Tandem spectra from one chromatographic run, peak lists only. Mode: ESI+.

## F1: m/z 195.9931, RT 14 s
  Peak m/z  Intensity
---------------------
   57.0339        477
   69.0337        497
   80.9480       9999
   82.9450       2409
  112.8957       3833
  118.0274        502
  125.0360        419
  129.0508       1202
  130.0350        802
  131.0187        518
  131.0354        622
  134.0406        796
  136.0452        437
  140.0405        690
  147.0611        499
  149.0077        470
  149.0464        457
  150.0066        457
  154.0343        438
  164.0512        514
  173.0410       1030
  191.0511        397

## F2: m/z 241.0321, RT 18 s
  Peak m/z  Intensity
---------------------
  101.0083        746
  119.0189       1661
  127.0236        123
  137.0294        130
  139.0238        366
  143.0189        874
  145.0345        421
  157.0346       2272
  158.0359        178
  161.0294        577
  163.0450        438
  175.0451        788
  178.9955        154
  181.0556        190
  187.0450        125
  197.0060        395
  205.0556       1743
  206.0576        166
  223.0216        271
  223.0663       5825
  224.0679        541
  241.0323       9999

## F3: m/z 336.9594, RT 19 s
  Peak m/z  Intensity
---------------------
   96.9218       5134
  119.0189       1380
  143.0188        954
  155.0426       1949
  157.0346       2261
  172.0458        983
  175.0452       1034
  186.0611       1333
  205.0553       2059
  205.0696       1360
  221.0417        839
  223.0664       9999
  241.0768       1425
  276.0924       5965
  278.0719       1805
  291.0398       1848
  300.9696       1387
  318.0729       1078
  318.9791        841
  319.0688        761
  319.0997       5811
  320.0821       2250

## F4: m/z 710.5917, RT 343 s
  Peak m/z  Intensity
---------------------
   51.0258        565
   53.0593        550
   55.0182        687
   58.0655       1528
   71.0855        611
   83.0859        767
  100.1122       1758
  108.0458        680
  186.8871        727
  214.0938        779
  479.7319        721
  710.5930       9999

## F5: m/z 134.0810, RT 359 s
  Peak m/z  Intensity
---------------------
   58.0656       4990
   62.0604       1836
   64.9277        658
   70.0654        194
   72.0809       1238
   73.0288        555
   74.0239       2522
   87.0555        266
   88.0393       1319
   88.0756        148
   90.0009       1334
   91.0006        241
   99.0060        965
  100.0059        279
  104.0711        175
  107.0604        285
  116.0342        158
  116.0707       1894
  117.0788       1438
  119.9570        167
  123.9646        226
  134.0814       9999

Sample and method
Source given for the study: environmental samples
MS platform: Q Exactive
Study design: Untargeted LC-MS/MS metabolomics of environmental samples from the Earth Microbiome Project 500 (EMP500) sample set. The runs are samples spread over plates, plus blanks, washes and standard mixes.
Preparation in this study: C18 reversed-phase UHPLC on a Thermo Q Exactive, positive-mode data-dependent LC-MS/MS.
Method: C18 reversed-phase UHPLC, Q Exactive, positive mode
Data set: EMP 500 Metabolomics
